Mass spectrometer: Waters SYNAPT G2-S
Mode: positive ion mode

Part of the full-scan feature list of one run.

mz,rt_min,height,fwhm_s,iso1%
608.6362,8.90,4.1e2,28,-
222.8231,8.90,4.1e2,32,-
830.4867,8.90,3.6e2,21,-
381.1094,8.90,3.6e2,40,-
821.5269,8.90,3.4e2,20,-
790.5493,8.90,3.3e2,20,-
318.7845,8.90,3.2e2,17,-
778.5124,8.90,3.2e2,33,-
619.5844,8.90,2.5e2,25,-
728.5262,8.98,1.3e3,28,-
783.1475,8.98,1.2e3,32,47
298.8129,8.98,9.3e2,40,-
730.5168,8.98,8.9e2,20,-
395.1678,8.98,7.6e2,32,-
523.6522,8.98,7.1e2,17,-
582.6226,8.98,5.4e2,23,-
494.6875,8.98,5.1e2,35,-
527.2450,8.98,4.4e2,60,-
544.6587,8.98,4.1e2,25,-
550.6246,8.98,4.1e2,73,-
538.1628,8.98,4.1e2,33,-
801.2534,8.98,3.8e2,28,-
641.5834,8.98,3.6e2,28,-
623.6066,8.98,3.3e2,17,-
409.1818,9.04,9.5e2,48,-
344.2055,9.04,8.6e2,20,-
347.1836,9.04,7.5e2,37,-
574.6393,9.04,6.9e2,32,-
576.6321,9.04,6.7e2,28,-
444.6867,9.04,6.7e2,25,-
146.0815,9.04,5.8e2,32,-
483.2183,9.04,5.2e2,57,-
396.7903,9.04,5.2e2,32,-
766.4930,9.04,3.4e2,32,-
365.1562,9.12,1.4e3,53,-
269.1161,9.12,1.1e3,16,-
453.2083,9.12,9.1e2,48,-
351.0984,9.12,8.9e2,28,-
289.1405,9.12,8.6e2,40,-
503.1082,9.12,5.7e2,33,-
701.4033,9.12,4.1e2,35,-
722.5024,9.12,3.9e2,28,-
802.2429,9.12,3.3e2,76,-
282.0506,9.17,6.3e2,32,-
255.0906,9.17,5.2e2,88,-
351.1412,9.17,4.5e2,63,-
187.1441,9.23,1.2e3,37,-
209.1674,9.23,1.1e3,28,-
150.1130,9.23,9.6e2,37,-
173.1285,9.23,9.5e2,28,-
146.0931,9.23,5.7e2,20,-
509.3610,9.23,4.6e2,25,-
237.1945,9.23,4.3e2,56,-
515.5414,9.23,3.4e2,40,-
122.0721,9.23,3.3e2,25,-
280.1740,9.23,3.3e2,40,-
297.0453,9.23,3.1e2,60,-
429.2400,9.31,1.2e3,20,-
178.1073,9.31,1.1e3,20,-
203.1390,9.31,1.0e3,20,-
279.6854,9.31,8.8e2,45,54
166.1078,9.31,8.1e2,57,-
188.1290,9.31,7.6e2,20,-
297.2168,9.31,6.1e2,20,-
322.2141,9.31,5.9e2,32,-
152.1070,9.31,4.4e2,28,-
178.0859,9.31,4.4e2,15,-
245.1489,9.31,4.2e2,20,-
209.2006,9.31,3.7e2,28,-
262.1835,9.31,3.7e2,23,-
371.1006,9.31,3.4e2,25,-
271.1997,9.31,2.7e2,28,-
189.1598,9.37,1.4e3,45,-
130.0865,9.37,1.1e3,32,-
101.0711,9.37,1.1e3,20,-
258.2792,9.37,1.0e3,50,-
114.0916,9.37,9.9e2,20,-
268.2610,9.37,8.7e2,25,-
168.1025,9.37,8.1e2,17,-
280.1903,9.37,5.4e2,33,-
838.2311,9.37,5.2e2,36,-
195.1166,9.37,4.8e2,36,-
343.9916,9.37,3.9e2,96,-
297.1825,9.37,3.0e2,17,-
663.4480,9.45,1.2e3,21,-
310.1997,9.45,1.2e3,25,-
815.6981,9.45,9.9e2,16,-
375.0975,9.45,9.1e2,23,-
787.6644,9.45,8.5e2,21,-
786.6004,9.45,8.1e2,21,-
294.2065,9.45,7.8e2,33,-
343.2946,9.45,7.4e2,20,-
758.5610,9.45,6.8e2,21,-
195.1862,9.45,4.4e2,76,-
399.2494,9.45,4.1e2,45,-
323.1980,9.45,4.1e2,28,-
307.2021,9.45,4.1e2,21,-
368.4240,9.45,3.7e2,72,-
165.9670,9.51,8.6e2,12,-
369.3852,9.59,3.2e2,40,-
162.4494,9.64,1.1e3,25,-
162.5246,9.64,5.8e2,16,-
162.4220,9.70,1.3e3,25,-
162.3479,9.70,8.6e2,25,-
162.2489,9.70,8.5e2,20,-
152.0706,9.70,4.6e2,36,-
285.3338,9.70,4.0e2,113,-
663.4576,9.70,3.9e2,36,-
459.4726,9.70,3.7e2,60,-
705.1342,9.70,3.2e2,28,-
613.1803,9.78,7.9e2,182,-
162.0889,9.78,7.6e2,25,-
264.1268,9.78,7.0e2,20,-
267.1342,9.78,5.7e2,20,-
282.1370,9.78,5.1e2,23,-
115.0509,9.78,4.8e2,25,-
162.0285,9.78,3.7e2,15,-
477.3006,9.78,3.2e2,60,-
415.2508,9.78,3.2e2,40,-
371.1102,9.84,1.3e3,16,-
751.2319,9.84,6.0e2,13,-
512.4150,9.84,4.6e2,65,-
178.1439,9.84,4.0e2,25,-
279.6819,9.84,3.4e2,23,-
837.2347,9.92,1.1e3,41,-
327.2005,9.92,6.2e2,65,-
248.1492,9.92,6.1e2,48,-
221.0844,9.92,5.2e2,56,-
375.0970,9.92,5.2e2,25,-
381.2517,9.92,4.3e2,36,-
550.3426,9.92,4.1e2,20,-
176.1078,9.92,2.0e2,23,-
763.2171,9.98,1.0e3,96,-
209.1641,9.98,7.9e2,53,-
417.0328,9.98,5.1e2,45,-
506.2758,9.98,3.7e2,76,-
109.0760,9.98,3.6e2,36,-
294.1543,9.98,2.9e2,20,-
506.3144,9.98,2.5e2,33,-
224.9857,10.06,1.3e3,15,-
189.1600,10.06,9.7e2,52,-
415.0427,10.06,6.1e2,45,-
209.0113,10.06,5.6e2,28,-
324.3274,10.06,4.1e2,41,-
296.2940,10.06,3.7e2,36,-
301.1525,10.06,3.3e2,16,-
787.6617,10.06,2.9e2,25,-
181.1336,10.06,2.7e2,36,-
130.0863,10.11,1.1e3,45,-
173.1289,10.11,1.0e3,32,-
184.0896,10.11,9.1e2,20,-
241.2341,10.11,5.4e2,25,-
237.1562,10.11,4.9e2,48,-
138.0552,10.11,4.2e2,33,-
224.1644,10.11,4.0e2,41,-
538.1619,10.11,3.9e2,35,-
323.1948,10.11,3.9e2,43,-
175.1089,10.11,3.6e2,15,-
210.1845,10.11,3.2e2,52,-
201.1236,10.11,2.8e2,36,-
134.0809,10.17,1.2e3,15,-
514.5329,10.17,7.5e2,129,-
116.0705,10.17,7.1e2,32,-
222.1323,10.17,6.3e2,24,-
206.1176,10.17,5.8e2,49,-
159.0768,10.17,5.4e2,28,-
117.0546,10.17,5.0e2,25,-
401.2386,10.17,4.0e2,113,-
239.1489,10.17,3.9e2,48,-
764.2116,10.17,3.9e2,141,-
388.2520,10.17,2.9e2,40,-
487.5035,10.17,2.6e2,48,-
205.0342,10.25,1.0e3,20,-
216.0150,10.25,1.0e3,17,-
244.0748,10.25,9.7e2,20,-
145.0972,10.25,8.7e2,40,-
297.2156,10.25,7.5e2,40,-
196.0964,10.25,7.4e2,17,-
170.1295,10.25,6.5e2,32,-
230.1382,10.25,5.8e2,20,-
111.0553,10.25,5.8e2,28,-
237.1955,10.25,5.4e2,41,-
380.1539,10.25,4.9e2,28,-
127.0727,10.25,4.8e2,32,-
268.9776,10.25,4.5e2,165,-
242.2840,10.25,3.8e2,81,-
219.1867,10.25,3.2e2,28,-
432.2775,10.25,2.7e2,36,-
384.2205,10.25,2.5e2,33,-
156.9622,10.31,1.2e3,28,-
178.0583,10.31,8.5e2,25,-
326.3771,10.31,6.9e2,113,34
204.1219,10.31,6.7e2,17,-
186.1063,10.31,6.2e2,60,-
207.0321,10.31,6.1e2,56,-
294.2052,10.31,5.9e2,24,-
371.2286,10.31,5.8e2,40,-
144.0478,10.31,5.4e2,52,-
180.9986,10.31,5.1e2,32,-
177.0028,10.31,4.8e2,36,-
